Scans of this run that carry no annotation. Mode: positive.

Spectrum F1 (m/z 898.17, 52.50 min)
peak 133.0863 1
peak 227.2004 96
peak 228.2037 17
peak 229.2070 2
peak 255.2316 6
peak 283.2628 100
peak 284.2661 24
peak 285.2696 3

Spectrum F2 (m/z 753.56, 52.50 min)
peak 157.1222 27
peak 175.1328 68
peak 184.0732 100
peak 227.2002 42
peak 228.2038 14
peak 233.1747 29
peak 269.2467 18
peak 270.2497 13
peak 307.2625 12
peak 313.2731 25
peak 325.2730 9
peak 327.2892 13
peak 537.4873 15
peak 562.4914 8
peak 563.5026 69
peak 564.5057 35
peak 565.5166 47
peak 566.5211 13

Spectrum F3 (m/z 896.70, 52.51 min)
peak 227.2003 94
peak 228.2037 13
peak 255.2317 6
peak 283.2628 100
peak 284.2660 21
peak 285.2701 1

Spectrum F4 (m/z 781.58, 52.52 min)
peak 175.1329 100
peak 176.1363 10
peak 184.0733 80
peak 227.2003 43
peak 228.2036 9
peak 233.1746 45
peak 255.2317 36
peak 291.2158 9
peak 299.0616 10
peak 307.2632 22
peak 313.2733 39
peak 355.3201 50
peak 356.3229 10
peak 447.2912 10
peak 563.3748 9
peak 621.4180 11
peak 679.4587 10
peak 737.5027 10

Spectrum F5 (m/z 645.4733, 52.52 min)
peak 157.1222 17
peak 175.1328 42
peak 176.1359 4
peak 184.0733 20
peak 227.2003 33
peak 233.1744 15
peak 255.2315 29
peak 264.2682 25
peak 265.2716 6
peak 278.2838 100
peak 279.2875 26
peak 290.2840 6
peak 291.2872 7
peak 292.2994 12
peak 307.2630 5
peak 376.2518 4
peak 505.3335 5
peak 621.4171 6

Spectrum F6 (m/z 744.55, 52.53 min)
peak 223.0632 22
peak 225.0424 28
peak 227.2004 30
peak 233.1746 55
peak 285.0092 86
peak 286.0092 24
peak 299.0613 84
peak 300.0624 31
peak 301.0592 26
peak 307.2625 46
peak 355.0696 95
peak 356.0703 31
peak 359.0280 86
peak 360.0281 35
peak 361.0261 25
peak 551.5033 58
peak 552.5069 67
peak 553.5094 100

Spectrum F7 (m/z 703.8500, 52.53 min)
peak 157.1223 5
peak 175.1328 15
peak 184.0733 100
peak 223.0634 7
peak 225.0423 8
peak 233.1744 7
peak 285.0090 26
peak 286.0094 14
peak 287.0067 14
peak 299.0612 21
peak 300.0618 14
peak 301.0589 14
peak 355.0695 19
peak 356.0700 17
peak 357.0676 19
peak 359.0276 14
peak 360.0281 13
peak 361.0259 15

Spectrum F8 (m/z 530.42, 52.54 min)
peak 115.0756 14
peak 117.0912 21
peak 157.1224 5
peak 171.0835 52
peak 172.0856 6
peak 175.1328 9
peak 189.0940 33
peak 201.1300 6
peak 227.2000 6
peak 251.0464 100
peak 252.0496 12
peak 279.0776 7
peak 313.2731 5
peak 377.1874 30
peak 378.1908 7
peak 405.2192 8
peak 439.3593 9
peak 503.3280 6

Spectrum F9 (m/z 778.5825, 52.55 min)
peak 175.1329 43
peak 184.0733 100
peak 225.0427 12
peak 227.2003 28
peak 233.1744 23
peak 255.2317 21
peak 285.0092 22
peak 286.0096 8
peak 299.0612 25
peak 300.0620 11
peak 307.2628 15
peak 342.2997 9
peak 355.0694 21
peak 356.0701 13
peak 357.0677 11
peak 359.0278 22
peak 360.0284 11
peak 361.0259 9

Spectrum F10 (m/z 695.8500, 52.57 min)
peak 157.1223 41
peak 162.1124 21
peak 175.1328 100
peak 176.1361 13
peak 184.0733 88
peak 185.0771 16
peak 227.2003 16
peak 233.1744 47
peak 264.2677 19
peak 278.2837 74
peak 279.2875 24
peak 290.2836 18
peak 292.2993 55
peak 293.3026 22
peak 307.2631 18
peak 447.2937 12
peak 616.5276 25
peak 679.5964 32

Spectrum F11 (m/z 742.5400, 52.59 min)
peak 157.1221 8
peak 175.1328 20
peak 184.0732 68
peak 225.0425 7
peak 227.2001 13
peak 233.1743 8
peak 239.0944 5
peak 285.0090 10
peak 299.0610 20
peak 300.0620 5
peak 307.2627 10
peak 313.2730 12
peak 344.9747 4
peak 355.0688 9
peak 359.0276 14
peak 551.5028 100
peak 552.5062 52
peak 553.5098 15

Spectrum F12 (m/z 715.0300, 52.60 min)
peak 157.1223 39
peak 159.1382 10
peak 175.1328 100
peak 176.1361 11
peak 184.0733 98
peak 223.0632 6
peak 225.0433 7
peak 227.2002 37
peak 233.1746 49
peak 234.1785 8
peak 251.1848 6
peak 262.2526 47
peak 263.2572 8
peak 264.2683 7
peak 291.2154 12
peak 307.2628 18
peak 309.2280 7
peak 367.2692 7

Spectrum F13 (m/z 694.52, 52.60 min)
peak 157.1222 24
peak 171.1378 14
peak 175.1328 58
peak 184.0733 100
peak 185.0768 9
peak 227.2004 21
peak 233.1745 27
peak 255.2317 20
peak 264.2680 11
peak 278.2838 56
peak 279.2867 14
peak 290.2837 23
peak 291.2177 7
peak 291.2874 11
peak 292.2992 44
peak 293.3031 13
peak 307.2629 8
peak 311.2938 19

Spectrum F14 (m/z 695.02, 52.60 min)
peak 157.1222 32
peak 171.1379 15
peak 175.1328 69
peak 184.0733 100
peak 185.0768 10
peak 227.2006 21
peak 233.1746 34
peak 255.2318 17
peak 264.2680 9
peak 278.2838 53
peak 279.2874 15
peak 290.2834 16
peak 291.2171 8
peak 292.2995 47
peak 293.3031 11
peak 307.2632 10
peak 311.2945 20
peak 616.5276 9

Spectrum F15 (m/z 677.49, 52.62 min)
peak 157.1221 7
peak 173.1320 6
peak 175.1328 15
peak 199.1689 5
peak 233.1745 8
peak 264.2682 33
peak 265.2719 7
peak 266.2837 5
peak 278.2838 100
peak 279.2877 9
peak 290.2838 69
peak 291.2871 17
peak 292.2993 29
peak 309.2779 5
peak 310.2791 4
peak 311.2952 4
peak 376.2500 4
peak 546.5229 4

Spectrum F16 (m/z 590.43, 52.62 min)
peak 175.1328 100
peak 176.1363 14
peak 219.2103 18
peak 233.1745 47
peak 238.2522 14
peak 239.1485 31
peak 250.2527 82
peak 251.0462 19
peak 313.2735 15
peak 377.1881 15
peak 475.3169 23
peak 476.3185 45
peak 532.3730 17
peak 544.5090 31
peak 554.5306 15
peak 572.5394 29
peak 573.5383 41
peak 574.5459 15

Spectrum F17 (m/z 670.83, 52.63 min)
peak 156.0326 15
peak 157.1224 35
peak 175.1328 100
peak 227.2004 68
peak 233.1748 47
peak 236.1486 54
peak 290.2836 81
peak 299.0615 20
peak 307.2621 19
peak 428.3357 34
peak 442.3513 33
peak 446.3471 88
peak 447.3500 28
peak 460.3630 73
peak 461.3649 24
peak 532.3683 38
peak 533.3696 15
peak 550.3744 21

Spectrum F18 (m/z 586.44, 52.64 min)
peak 157.1223 4
peak 175.1327 10
peak 176.1363 1
peak 227.2003 12
peak 228.2036 2
peak 233.1743 4
peak 282.1608 1
peak 306.1249 1
peak 362.1870 6
peak 363.1926 1
peak 418.2501 31
peak 419.2532 9
peak 457.2851 1
peak 474.3126 100
peak 475.3159 34
peak 476.3185 5
peak 530.3754 11
peak 531.3793 4

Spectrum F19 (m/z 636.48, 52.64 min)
peak 133.0860 10
peak 149.0233 16
peak 157.1223 41
peak 159.1377 10
peak 173.1181 6
peak 175.1329 100
peak 176.1362 11
peak 215.1639 6
peak 223.0638 9
peak 227.2003 6
peak 233.1746 46
peak 234.1776 6
peak 251.1848 6
peak 271.0785 15
peak 291.2143 9
peak 307.2627 7
peak 309.2264 7
peak 367.2684 7

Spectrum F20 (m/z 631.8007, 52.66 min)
peak 133.0860 8
peak 149.0233 8
peak 157.1223 27
peak 175.1328 59
peak 176.1362 8
peak 199.1692 78
peak 200.1726 11
peak 227.2004 56
peak 228.2037 14
peak 233.1745 29
peak 255.2316 61
peak 256.2347 11
peak 264.2679 8
peak 278.2834 6
peak 283.2628 100
peak 284.2661 23
peak 474.3117 8
peak 536.5392 7

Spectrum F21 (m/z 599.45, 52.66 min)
peak 133.0859 10
peak 149.0234 10
peak 157.1223 46
peak 159.1379 8
peak 175.1329 100
peak 176.1365 12
peak 227.2003 13
peak 233.1744 40
peak 251.1846 6
peak 255.2313 9
peak 291.2166 8
peak 367.2675 7
peak 447.2933 6
peak 471.3024 13
peak 505.3337 8
peak 527.3646 35
peak 528.3679 10
peak 563.3749 8

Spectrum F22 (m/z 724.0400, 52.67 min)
peak 151.1481 4
peak 157.1226 11
peak 175.1329 25
peak 184.0733 100
peak 185.0770 17
peak 186.0773 6
peak 227.2003 4
peak 233.1747 12
peak 299.2566 4
peak 307.2631 4
peak 313.2729 16
peak 327.2890 4
peak 447.2924 4
peak 537.4877 23
peak 549.4861 3
peak 551.5029 61
peak 552.5062 29
peak 553.5086 7

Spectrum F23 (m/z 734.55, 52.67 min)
peak 157.1223 7
peak 159.1377 2
peak 175.1329 18
peak 176.1362 2
peak 184.0733 100
peak 185.0769 17
peak 186.0776 7
peak 227.2005 10
peak 233.1743 9
peak 255.2318 7
peak 283.2633 2
peak 291.2153 2
peak 297.2566 3
peak 307.2629 3
peak 313.2724 2
peak 549.4830 2
peak 563.5022 8
peak 564.5082 2

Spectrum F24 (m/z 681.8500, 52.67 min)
peak 162.1124 33
peak 175.1330 10
peak 250.2526 10
peak 264.2683 13
peak 270.2788 9
peak 278.2840 100
peak 279.2873 28
peak 285.0093 15
peak 292.2993 13
peak 336.3256 12
peak 352.3205 9
peak 355.0693 10
peak 359.0280 13
peak 576.5347 17
peak 577.5386 9
peak 619.6138 9
peak 663.6030 24
peak 664.6061 14

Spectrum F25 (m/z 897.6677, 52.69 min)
peak 133.0860 9
peak 157.1223 12
peak 175.1329 25
peak 184.0733 4
peak 225.0425 6
peak 227.2003 95
peak 228.2038 16
peak 233.1746 9
peak 255.2316 33
peak 256.2348 6
peak 283.2628 100
peak 284.2661 21
peak 285.0092 4
peak 299.0615 8
peak 300.0620 3
peak 307.2628 8
peak 355.0689 3
peak 359.0279 4

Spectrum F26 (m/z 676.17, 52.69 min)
peak 157.1222 12
peak 171.1378 14
peak 173.1325 11
peak 175.1328 32
peak 199.1691 86
peak 200.1724 14
peak 227.2006 9
peak 233.1749 15
peak 264.2683 40
peak 266.2838 9
peak 278.2837 72
peak 279.2869 14
peak 290.2838 100
peak 291.2876 18
peak 292.2995 25
peak 309.2782 80
peak 310.2815 24
peak 311.2935 20

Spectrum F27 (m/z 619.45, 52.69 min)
peak 133.0860 10
peak 135.1170 7
peak 157.1223 46
peak 159.1379 8
peak 173.1177 6
peak 175.1328 100
peak 176.1357 11
peak 227.2004 21
peak 233.1745 37
peak 234.1776 6
peak 255.2319 8
peak 291.2162 7
peak 367.2688 6
peak 505.3355 4
peak 563.3754 7
peak 572.5403 11
peak 574.0596 8
peak 617.5924 6

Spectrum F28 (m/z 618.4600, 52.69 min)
peak 133.0857 9
peak 135.1171 5
peak 137.1069 6
peak 157.1222 49
peak 159.1378 12
peak 175.1328 100
peak 176.1366 11
peak 227.2005 17
peak 233.1745 43
peak 251.1839 6
peak 291.2161 7
peak 309.2270 9
peak 367.2681 6
peak 442.0322 6
peak 447.2911 6
peak 505.3339 6
peak 563.3734 5
peak 574.0695 5

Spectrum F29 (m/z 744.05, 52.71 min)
peak 175.1329 12
peak 184.0732 84
peak 195.0026 13
peak 195.0836 39
peak 227.2002 100
peak 228.2036 13
peak 285.0090 9
peak 299.0611 14
peak 307.2625 51
peak 308.2660 10
peak 355.0691 9
peak 359.0273 10
peak 386.1363 12
peak 494.1934 14
peak 525.1578 13
peak 549.2487 32
peak 550.2548 33
peak 552.5063 17

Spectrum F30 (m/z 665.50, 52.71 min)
peak 157.1223 44
peak 159.1380 9
peak 175.1328 100
peak 176.1362 10
peak 227.1998 19
peak 233.1744 46
peak 264.2681 33
peak 265.2716 10
peak 266.2845 11
peak 278.2838 76
peak 279.2869 38
peak 291.2162 9
peak 292.2994 12
peak 293.3040 11
peak 307.2628 16
peak 359.0272 18
peak 495.2666 14
peak 523.4714 17

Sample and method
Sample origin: Theonella swinhoei
MS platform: Q Exactive
Preparation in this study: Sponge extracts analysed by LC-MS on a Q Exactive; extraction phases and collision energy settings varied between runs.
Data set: Theonella swinhoei (white chemotype)
MassIVE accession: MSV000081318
